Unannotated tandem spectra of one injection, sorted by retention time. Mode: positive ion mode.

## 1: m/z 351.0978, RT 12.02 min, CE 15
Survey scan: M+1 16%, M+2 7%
104.973:942 110.974:396 131.074:377 142.072:377 157.974:490 197.104:358 205.069:452 206.153:452 208.872:622 231.081:377 239.082:603 240.084:999 292.892:415 317.143:434

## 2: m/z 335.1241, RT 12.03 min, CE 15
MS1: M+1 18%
72.958:127 79.054:172 83.087:198 89.040:188 112.992:96 120.868:183 197.104:101 201.833:96 252.855:172 267.202:107 276.914:117 290.153:127 312.819:127 335.123:999

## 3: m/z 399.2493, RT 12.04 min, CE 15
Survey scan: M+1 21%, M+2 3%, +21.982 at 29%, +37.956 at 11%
121.048:461 121.065:661 131.085:446 175.098:722 189.069:768 190.861:938 198.913:415 252.838:415 265.263:415 266.078:430 271.159:999 279.812:522 283.078:676 283.259:630

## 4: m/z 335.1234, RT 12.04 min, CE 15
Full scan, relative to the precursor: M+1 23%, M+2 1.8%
69.912:693 88.984:955 155.846:705 165.862:420 194.161:602 201.044:477 224.822:443 239.040:568 255.780:602 317.936:773 321.204:591 324.792:637 335.118:571 335.128:999

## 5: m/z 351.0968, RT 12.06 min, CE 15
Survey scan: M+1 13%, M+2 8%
128.912:999 128.959:41 129.000:138 131.085:68 136.875:56 153.054:32 185.033:43 237.899:54 252.876:83 263.200:86 281.102:54 292.925:43 299.164:90 315.199:43

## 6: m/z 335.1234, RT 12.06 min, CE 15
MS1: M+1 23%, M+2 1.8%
109.063:41 109.074:48 121.103:42 176.069:33 179.085:60 193.066:70 236.139:999 236.203:33 252.854:48 253.105:42 254.852:36 279.172:33 331.066:52 335.128:102

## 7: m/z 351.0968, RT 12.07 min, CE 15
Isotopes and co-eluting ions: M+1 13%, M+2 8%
91.059:257 103.070:425 109.072:225 141.979:722 151.112:297 164.866:356 175.877:346 192.097:999 193.018:267 204.894:257 223.002:218 235.106:228 248.226:228 343.037:208

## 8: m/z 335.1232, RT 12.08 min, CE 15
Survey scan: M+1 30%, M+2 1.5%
84.089:284 91.054:385 157.099:202 163.002:275 171.001:430 175.074:293 240.084:284 240.272:275 247.238:229 271.156:311 283.251:522 294.057:202 308.687:898 335.118:999

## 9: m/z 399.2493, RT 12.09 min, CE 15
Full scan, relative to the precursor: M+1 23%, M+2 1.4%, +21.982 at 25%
83.086:560 91.056:575 101.093:439 121.065:439 184.073:939 197.218:484 222.102:424 242.151:515 273.108:515 283.259:469 283.275:772 305.186:999 325.111:394 384.336:469

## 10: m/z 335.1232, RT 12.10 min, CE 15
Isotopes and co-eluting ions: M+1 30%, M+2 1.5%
109.101:160 138.053:160 142.935:193 156.977:352 166.992:235 180.877:285 181.061:411 213.160:201 235.145:235 237.823:386 283.181:336 293.169:227 319.789:227 335.123:999

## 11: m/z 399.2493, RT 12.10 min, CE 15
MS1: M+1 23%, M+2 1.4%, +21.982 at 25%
54.068:541 84.082:999 119.084:305 166.061:416 184.076:583 206.067:513 233.193:569 264.263:666 277.713:389 297.213:486 299.845:361 311.287:319 323.199:305 381.269:319

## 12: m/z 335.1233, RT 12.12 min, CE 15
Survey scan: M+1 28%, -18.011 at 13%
107.085:428 124.970:428 127.063:856 202.825:913 208.167:571 212.896:657 219.137:571 224.106:999 234.072:457 235.011:542 256.857:542 294.206:742 296.090:657 331.406:571

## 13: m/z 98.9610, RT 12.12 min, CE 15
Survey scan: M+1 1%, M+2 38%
70.873:937 73.557:999

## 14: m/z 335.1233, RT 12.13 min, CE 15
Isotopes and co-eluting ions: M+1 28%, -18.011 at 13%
67.055:742 81.069:542 105.070:542 118.869:771 146.958:561 156.977:913 161.131:942 225.084:856 227.179:457 229.097:514 243.882:571 250.134:542 253.858:514 255.013:999

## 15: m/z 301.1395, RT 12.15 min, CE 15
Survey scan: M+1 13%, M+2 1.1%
87.946:343 101.042:229 128.062:999 141.865:314 171.007:214 207.080:699 227.053:357 236.782:400 241.200:271 243.044:243 275.235:357

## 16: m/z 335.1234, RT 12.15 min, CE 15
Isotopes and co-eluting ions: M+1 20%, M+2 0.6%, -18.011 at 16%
67.055:160 86.954:240 95.086:170 98.984:430 136.901:210 161.058:280 185.095:160 186.107:250 218.123:260 235.184:380 273.121:370 275.229:210 317.286:220 335.121:999

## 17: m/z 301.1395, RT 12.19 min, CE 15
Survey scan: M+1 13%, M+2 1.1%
101.012:215 117.066:224 128.062:155 133.100:250 133.875:129 153.057:999 159.065:224 166.981:267 201.130:164 204.173:766 229.102:276 261.240:138 269.731:396 286.224:215

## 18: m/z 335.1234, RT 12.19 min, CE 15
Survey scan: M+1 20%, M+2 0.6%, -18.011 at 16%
119.091:389 121.883:574 123.079:999 124.970:296 134.865:477 145.073:351 163.153:370 165.090:870 190.858:537 200.022:351 222.130:370 254.832:426 290.205:518 296.123:370

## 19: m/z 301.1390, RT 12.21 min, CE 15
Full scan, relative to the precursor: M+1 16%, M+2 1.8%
103.056:288 119.084:409 131.081:999 151.055:409 155.088:560 172.108:348 173.091:469 175.097:923 176.860:318 244.129:318 246.099:515 249.986:954 285.245:348 286.110:515

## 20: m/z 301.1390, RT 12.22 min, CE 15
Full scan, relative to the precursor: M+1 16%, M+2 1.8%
144.055:423 147.113:254 153.089:390 155.082:999 160.871:660 174.874:237 179.085:660 185.094:322 188.116:779 190.871:305 227.184:322 231.118:694 282.060:339

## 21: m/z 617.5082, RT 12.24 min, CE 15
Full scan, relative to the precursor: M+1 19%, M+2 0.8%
93.067:61 125.046:166 250.255:71 252.271:93 264.267:999 265.268:128 282.280:113 398.222:47 575.098:373 576.103:75 591.791:83 605.630:55 617.501:414 617.514:417

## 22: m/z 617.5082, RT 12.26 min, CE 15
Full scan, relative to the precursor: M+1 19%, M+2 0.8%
250.252:300 252.265:114 261.222:57 264.268:999 265.269:212 277.116:51 340.274:63 399.200:63 481.064:98 561.234:51 575.099:566 588.610:52 600.609:79 617.509:872

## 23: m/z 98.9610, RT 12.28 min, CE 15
70.235:999 73.509:400

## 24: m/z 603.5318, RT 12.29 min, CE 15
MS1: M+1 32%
109.102:86 123.118:51 135.116:90 153.070:97 256.909:855 264.268:329 265.249:66 265.272:116 282.276:49 406.220:98 481.054:146 575.096:312 576.270:59 603.533:999

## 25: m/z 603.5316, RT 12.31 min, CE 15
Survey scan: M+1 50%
79.054:74 95.085:178 109.100:96 135.116:122 169.067:74 247.242:61 264.266:294 264.271:149 265.273:95 369.003:61 393.743:63 422.409:157 575.098:875 603.530:999

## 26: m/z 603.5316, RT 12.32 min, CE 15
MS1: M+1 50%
107.084:120 149.134:77 173.134:145 231.016:116 259.241:93 264.267:999 265.250:162 282.278:83 405.027:77 419.095:171 433.185:81 553.330:80 575.101:751 603.533:993

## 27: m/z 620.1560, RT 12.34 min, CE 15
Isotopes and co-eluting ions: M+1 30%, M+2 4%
232.121:91 251.261:85 264.265:343 264.273:109 265.271:283 283.017:97 419.098:115 542.265:94 561.726:99 575.101:999 576.097:422 576.108:250 580.900:84 620.155:158

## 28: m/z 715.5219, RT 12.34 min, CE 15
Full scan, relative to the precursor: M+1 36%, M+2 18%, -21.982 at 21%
105.031:24 121.065:38 184.075:28 228.203:32 261.181:30 333.196:25 333.204:98 334.209:28 396.312:24 405.307:24 429.434:42 551.513:24 611.627:28 715.522:999

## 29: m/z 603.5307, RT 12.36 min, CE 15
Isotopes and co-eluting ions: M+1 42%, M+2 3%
67.054:136 81.070:73 171.118:93 175.078:122 227.082:102 264.266:469 282.276:132 302.105:73 340.355:152 463.036:77 481.061:100 482.058:72 575.099:999 603.529:603

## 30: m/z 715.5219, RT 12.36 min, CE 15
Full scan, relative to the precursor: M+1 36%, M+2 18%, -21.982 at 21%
53.046:152 131.039:34 241.141:39 333.203:155 408.355:31 439.380:34 456.269:38 501.082:77 502.416:28 505.052:36 547.328:44 598.498:41 711.367:29 715.520:999

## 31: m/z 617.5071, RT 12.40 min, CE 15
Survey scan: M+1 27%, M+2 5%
109.101:34 227.198:57 250.252:145 264.267:999 265.266:42 265.275:51 282.278:149 283.281:39 419.101:35 524.105:51 575.099:307 576.104:36 600.604:57 617.508:588

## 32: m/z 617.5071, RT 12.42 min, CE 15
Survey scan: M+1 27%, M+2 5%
107.085:43 112.089:37 250.250:200 252.266:146 264.267:999 265.271:115 282.277:167 283.285:92 354.369:62 397.311:49 481.054:50 575.097:428 576.111:51 617.508:576

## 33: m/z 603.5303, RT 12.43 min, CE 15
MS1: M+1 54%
121.100:206 147.083:80 171.116:91 180.148:82 252.264:140 264.268:999 265.252:340 265.271:161 299.051:81 367.865:77 387.901:86 481.058:115 575.097:439 603.526:541

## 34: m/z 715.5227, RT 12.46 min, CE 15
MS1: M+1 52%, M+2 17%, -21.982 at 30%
69.099:208 171.107:25 333.202:81 334.206:23 335.215:25 341.251:21 461.310:28 514.835:26 569.286:32 642.149:28 657.526:21 662.160:26 666.224:23 715.524:999

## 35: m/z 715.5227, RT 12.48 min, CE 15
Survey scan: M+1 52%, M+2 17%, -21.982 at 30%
105.067:37 333.200:115 335.216:31 368.234:26 404.731:90 405.306:29 431.004:38 435.287:27 447.218:40 449.278:27 605.317:24 652.216:32 662.541:61 715.522:999

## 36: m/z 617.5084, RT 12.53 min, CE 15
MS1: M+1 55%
142.923:58 250.246:32 250.251:41 264.267:999 265.269:112 265.276:42 268.263:31 282.278:62 362.892:35 481.052:55 575.096:135 575.109:101 600.603:37 617.510:839

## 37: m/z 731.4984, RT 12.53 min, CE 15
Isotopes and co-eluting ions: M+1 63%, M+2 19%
133.065:35 179.005:31 274.228:27 363.176:25 365.194:28 514.056:33 533.258:23 594.581:26 643.188:23 714.395:22 715.538:22 716.114:29 716.510:25 731.496:999

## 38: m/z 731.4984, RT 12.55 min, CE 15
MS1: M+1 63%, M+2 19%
127.086:35 146.864:46 250.184:32 251.143:30 267.115:35 276.945:30 369.346:41 450.285:35 463.083:35 559.112:31 575.428:37 589.363:37 639.708:47 731.497:999

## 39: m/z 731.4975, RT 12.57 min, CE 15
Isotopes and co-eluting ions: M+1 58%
81.069:47 266.896:56 287.870:300 329.117:36 363.188:46 395.251:36 403.327:48 405.131:51 548.794:59 566.769:38 609.154:44 669.540:37 708.276:50 731.498:999

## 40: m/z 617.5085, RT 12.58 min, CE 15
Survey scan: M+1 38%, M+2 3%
79.054:35 250.252:105 252.265:53 252.271:47 264.268:955 265.271:195 282.278:126 282.285:49 293.191:45 575.078:50 575.096:130 575.106:87 576.095:37 617.508:999

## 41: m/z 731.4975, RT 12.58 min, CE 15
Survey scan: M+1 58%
163.113:35 165.086:34 184.076:31 202.165:31 220.796:38 227.201:79 283.175:30 328.184:49 365.194:67 546.377:36 555.328:33 619.941:50 715.422:38 731.498:999

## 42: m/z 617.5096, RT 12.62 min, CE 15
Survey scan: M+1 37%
82.065:40 235.129:39 250.251:50 251.253:70 252.268:36 264.267:999 265.268:247 282.275:97 485.230:42 575.098:191 576.102:105 617.502:520 617.513:754

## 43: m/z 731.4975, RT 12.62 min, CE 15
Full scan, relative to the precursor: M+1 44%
135.117:43 173.095:79 173.119:30 227.201:23 258.185:23 349.179:31 459.321:26 507.292:59 539.319:23 601.427:25 616.503:36 620.505:37 710.411:26 731.497:999

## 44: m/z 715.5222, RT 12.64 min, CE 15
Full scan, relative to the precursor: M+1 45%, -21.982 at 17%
67.053:21 145.102:23 230.907:23 232.889:35 333.199:27 333.211:42 336.221:23 349.202:25 405.306:27 448.468:21 594.276:28 699.787:20 700.350:42 715.522:999

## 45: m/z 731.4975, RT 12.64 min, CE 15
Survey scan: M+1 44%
171.119:31 179.000:28 199.148:24 301.150:27 366.202:43 401.179:31 406.031:28 427.284:32 451.536:26 477.355:25 498.794:41 531.325:26 703.749:26 731.496:999

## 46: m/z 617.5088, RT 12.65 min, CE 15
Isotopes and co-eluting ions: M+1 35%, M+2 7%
250.254:38 252.267:53 264.267:999 265.269:130 265.278:53 268.263:31 282.274:168 283.283:33 510.717:35 575.096:122 600.603:38 600.612:42 601.607:43 617.509:794

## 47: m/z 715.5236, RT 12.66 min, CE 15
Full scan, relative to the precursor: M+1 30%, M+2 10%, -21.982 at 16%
333.198:101 334.206:24 335.218:29 358.215:12 369.350:14 469.256:19 489.349:13 532.828:13 542.954:22 559.467:12 577.430:14 603.999:20 689.356:14 715.521:999

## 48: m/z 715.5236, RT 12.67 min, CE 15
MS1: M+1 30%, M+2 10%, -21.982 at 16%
111.044:17 159.081:16 179.070:15 333.204:102 333.212:43 334.207:41 347.179:20 405.313:15 492.896:43 581.511:21 597.888:18 604.303:18 645.158:15 715.523:999

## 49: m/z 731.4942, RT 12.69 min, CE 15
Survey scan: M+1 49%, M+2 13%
80.063:23 105.071:55 184.070:25 191.144:23 228.204:19 291.195:24 313.276:41 463.218:26 477.355:23 483.291:23 680.997:37 689.536:21 715.518:19 731.499:999

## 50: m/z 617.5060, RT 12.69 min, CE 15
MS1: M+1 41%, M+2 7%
250.251:78 252.266:39 253.269:50 264.267:999 265.273:206 282.275:57 282.280:77 575.102:82 600.603:31 617.511:892

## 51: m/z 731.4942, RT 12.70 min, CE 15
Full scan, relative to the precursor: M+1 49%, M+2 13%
69.070:37 105.071:45 109.101:35 133.083:27 157.104:32 363.180:60 365.192:84 439.373:33 474.359:31 477.311:29 507.176:33 589.480:32 665.280:36 731.497:999

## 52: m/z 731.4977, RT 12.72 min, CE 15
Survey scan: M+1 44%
93.072:30 177.107:20 255.744:24 313.275:19 330.170:26 332.181:19 340.129:52 365.178:20 365.189:29 385.335:21 538.057:18 655.073:22 713.658:22 731.495:999

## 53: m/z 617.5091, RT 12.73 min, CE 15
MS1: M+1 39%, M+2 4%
238.252:23 250.252:72 252.261:23 252.269:71 264.267:692 265.270:101 282.278:94 354.375:29 425.346:24 467.373:25 575.092:24 575.107:22 600.607:30 617.508:999

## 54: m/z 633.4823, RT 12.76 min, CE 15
95.085:450 105.070:468 252.272:649 264.266:999 264.271:369 265.106:630 265.275:757 355.368:351 546.004:450 547.813:441 591.472:360 600.184:423 617.422:486 633.480:838

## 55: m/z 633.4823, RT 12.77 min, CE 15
109.100:311 135.116:466 171.097:357 206.200:650 211.145:380 250.253:270 254.275:299 264.266:725 266.277:337 266.283:509 599.501:357 619.511:253 633.475:612 633.487:999

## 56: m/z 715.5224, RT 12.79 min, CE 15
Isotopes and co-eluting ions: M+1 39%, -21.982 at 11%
230.143:14 231.091:34 333.200:59 335.217:16 347.182:16 351.179:16 382.375:14 405.316:13 490.342:12 548.457:13 646.917:19 699.403:15 704.125:13 715.522:999

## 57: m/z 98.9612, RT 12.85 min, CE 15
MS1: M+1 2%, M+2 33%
52.485:999

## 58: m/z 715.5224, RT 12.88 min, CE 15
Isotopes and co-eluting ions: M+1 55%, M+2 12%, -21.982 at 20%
173.085:9 287.141:9 330.247:26 333.201:76 334.207:52 335.219:38 359.036:12 405.307:18 549.371:11 607.156:12 674.564:10 698.637:10 699.526:11 715.522:999

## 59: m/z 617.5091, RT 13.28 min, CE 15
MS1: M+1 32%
250.251:100 252.266:77 264.268:689 265.272:252 282.278:115 575.097:25 600.607:52 617.511:999

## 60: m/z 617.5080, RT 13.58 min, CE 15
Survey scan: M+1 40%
250.256:103 252.265:39 252.271:30 264.267:999 265.271:128 282.275:48 282.281:51 575.100:31 600.607:62 617.508:998

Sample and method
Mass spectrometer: Waters SYNAPT G2-S
